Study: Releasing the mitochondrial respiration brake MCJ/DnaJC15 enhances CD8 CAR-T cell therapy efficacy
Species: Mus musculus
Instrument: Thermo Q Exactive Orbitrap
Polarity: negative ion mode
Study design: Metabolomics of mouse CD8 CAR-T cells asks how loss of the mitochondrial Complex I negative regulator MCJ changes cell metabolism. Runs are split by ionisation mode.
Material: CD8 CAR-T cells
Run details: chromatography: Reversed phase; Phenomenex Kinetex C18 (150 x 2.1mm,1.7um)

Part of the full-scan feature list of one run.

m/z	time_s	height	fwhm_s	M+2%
881.514	225	9.3e4	4	-
347.135	225	9.1e4	1	-
826.560	225	9.1e4	3	-
950.561	225	7.8e4	3	-
791.564	225	7.5e4	2	-
722.426	225	7.4e4	6	-
159.103	225	6.9e4	6	-
562.315	225	6.9e4	3	-
888.521	225	6.9e4	1	-
215.056	225	6.7e4	5	-
211.127	225	6.2e4	3	-
868.607	225	6.1e4	2	-
338.101	225	6.0e4	1	-
858.550	225	5.6e4	2	-
890.540	225	5.6e5	3	22
818.592	225	3.8e5	3	16
872.529	225	3.5e5	3	-
747.566	225	3.1e5	4	-
377.086	225	2.9e5	2	-
874.545	225	2.4e5	3	-
387.114	225	2.1e5	2	-
918.571	225	1.3e5	3	-
898.546	225	1.3e5	4	-
748.441	225	9.1e4	6	-
856.534	225	8.0e4	4	-
826.525	225	7.9e4	2	-
871.691	225	6.2e4	2	-
368.112	225	5.8e4	1	-
886.548	226	6.0e5	4	-
761.581	226	5.7e5	3	-
666.399	226	4.1e5	4	-
888.560	226	3.0e5	3	21
708.446	226	2.9e5	3	-
582.378	226	2.7e5	5	-
732.446	226	2.6e5	4	-
912.561	226	1.9e5	2	-
930.571	226	1.5e5	3	-
870.550	226	1.4e5	2	-
568.362	226	1.4e5	5	-
840.576	226	1.4e5	2	-
936.545	226	1.3e5	2	-
845.611	226	1.3e5	3	-
734.425	226	1.2e5	6	-
736.441	226	1.1e5	2	-
894.551	226	1.1e5	3	-
902.540	226	9.5e4	2	-
910.545	226	8.4e4	3	-
721.413	226	8.1e4	6	-
800.582	226	7.8e4	2	-
964.576	226	7.6e4	3	-
789.613	226	6.2e4	3	-
604.362	226	6.2e4	8	-
746.427	226	6.2e4	6	-
628.362	226	6.1e4	3	-
698.389	226	5.5e4	5	-
632.393	226	5.3e4	4	-
680.415	226	5.0e5	5	-
694.394	226	3.0e5	5	-
746.462	226	3.0e5	4	-
173.082	226	2.8e5	3	-
678.399	226	2.6e5	6	-
160.936	226	2.4e5	4	-
694.430	226	2.4e5	5	-
708.410	226	2.1e5	6	-
928.556	226	1.5e5	2	-
932.587	226	1.4e5	3	-
776.436	226	1.2e5	2	-
790.561	226	1.1e5	4	-
762.420	226	9.8e4	5	-
900.560	226	9.7e4	3	-
625.356	226	9.1e4	5	-
720.446	226	7.9e4	3	-
758.462	226	7.6e4	2	-
596.394	226	7.1e4	3	-
734.462	226	6.7e4	2	-
516.273	226	6.1e4	2	-
646.373	226	6.0e4	9	-
759.566	226	6.0e4	2	-
453.406	226	5.9e4	2	-
814.561	226	5.7e4	1	-
476.278	226	5.2e4	8	-
187.098	226	5.1e5	4	-
744.446	226	7.6e4	4	-
145.051	227	4.1e5	2	-
419.320	227	9.6e4	1	-
205.110	227	5.7e4	4	-
203.092	227	2.3e5	2	-
219.087	227	2.3e5	4	-
100.934	227	1.9e5	3	-
201.039	227	9.0e4	1	-
223.020	227	7.8e4	2	-
199.098	227	7.5e4	11	-
156.991	227	6.5e4	4	-
164.083	227	6.0e4	2	-
301.166	227	5.7e4	2	-
146.966	227	1.2e5	2	-
75.009	227	1.2e5	3	-
119.035	227	1.2e5	11	-
315.181	227	1.2e5	5	-
229.144	227	1.0e5	2	-
173.118	227	9.8e4	2	-
601.323	227	8.4e4	1	-
215.129	227	7.9e4	2	-
257.139	227	6.9e4	6	-
144.923	227	6.7e4	2	-
161.082	227	6.1e4	3	-
291.157	227	5.8e4	2	-
183.103	227	5.2e4	2	-
171.103	227	3.2e5	2	-
243.160	227	1.4e5	1	-
185.118	227	1.2e5	2	-
343.213	227	1.2e5	1	-
242.176	227	1.2e5	2	-
228.125	227	9.6e4	3	-
656.378	227	9.2e4	5	-
187.134	227	7.1e4	2	-
241.145	227	6.3e4	3	-
219.124	227	5.8e4	3	-
287.114	227	5.1e4	2	-
122.072	228	2.5e5	3	-
277.145	228	2.0e5	1	-
265.148	228	1.1e5	2	-
271.192	228	6.4e4	1	-
199.134	228	6.3e4	2	-
227.129	228	5.7e4	12	-
612.352	228	5.7e4	3	-
239.115	228	5.7e5	2	-
238.892	228	3.7e5	2	-
624.352	228	2.2e5	6	-
213.150	228	1.5e5	1	-
648.352	228	1.3e5	2	-
311.169	228	1.1e5	2	-
285.207	228	9.2e4	1	-
692.378	228	8.8e4	6	-
709.414	228	7.1e4	6	-
88.040	228	6.6e4	4	-
678.363	228	6.3e4	4	-
750.420	228	5.9e4	5	-
153.869	228	5.8e4	2	-
118.942	228	5.5e4	3	-
738.421	228	5.4e4	4	-
103.004	228	2.7e5	3	-
662.368	228	2.6e5	1	-
706.394	228	1.6e5	6	-
636.352	228	1.3e5	2	-
205.072	228	1.2e5	4	-
608.322	228	9.2e4	5	-
666.363	228	8.9e4	3	-
710.389	228	7.2e4	5	-
724.405	228	7.1e4	5	-
98.956	228	6.9e4	4	-
339.040	228	6.7e4	1	-
313.239	228	6.7e4	2	-
634.336	228	5.8e4	4	-
135.895	228	4.6e5	4	-
132.900	228	2.2e5	4	-
720.410	228	1.9e5	6	-
158.925	228	1.9e5	2	-
137.892	228	1.7e5	3	-
318.858	228	1.2e5	3	-
622.336	228	1.2e5	3	-
736.405	228	9.8e4	4	-
189.040	228	9.1e4	5	-
143.108	228	9.1e4	2	-
718.394	228	9.0e4	3	-
116.072	228	8.5e4	2	-
748.405	228	6.5e4	4	-
708.374	228	6.3e4	3	-
868.534	228	6.3e4	5	-
243.197	228	5.9e4	2	-
664.347	228	5.6e4	5	-
157.123	229	2.9e5	2	-
650.368	229	2.6e5	2	-
130.087	229	2.0e5	3	-
706.430	229	1.2e5	5	-
692.415	229	1.1e5	4	-
722.389	229	9.7e4	5	-
668.379	229	9.4e4	4	-
676.383	229	8.5e4	3	-
580.326	229	8.1e4	4	-
696.411	229	7.0e4	5	-
325.184	229	5.9e4	3	-
161.914	229	5.8e4	4	-
501.282	229	5.4e4	4	-
241.181	229	5.1e4	2	-
664.384	229	3.8e5	3	-
636.389	229	1.8e5	6	-
682.394	229	1.6e5	4	-
690.399	229	1.5e5	4	-
680.378	229	1.4e5	6	-
351.231	229	1.4e5	1	-
164.072	229	1.1e5	4	-
624.316	229	9.5e4	3	-
123.902	229	8.9e4	7	-
718.430	229	8.8e4	5	-
554.347	229	8.6e4	5	-
688.383	229	8.3e4	3	-
620.357	229	8.2e4	9	-
704.378	229	7.3e4	5	-
638.332	229	7.0e4	3	-
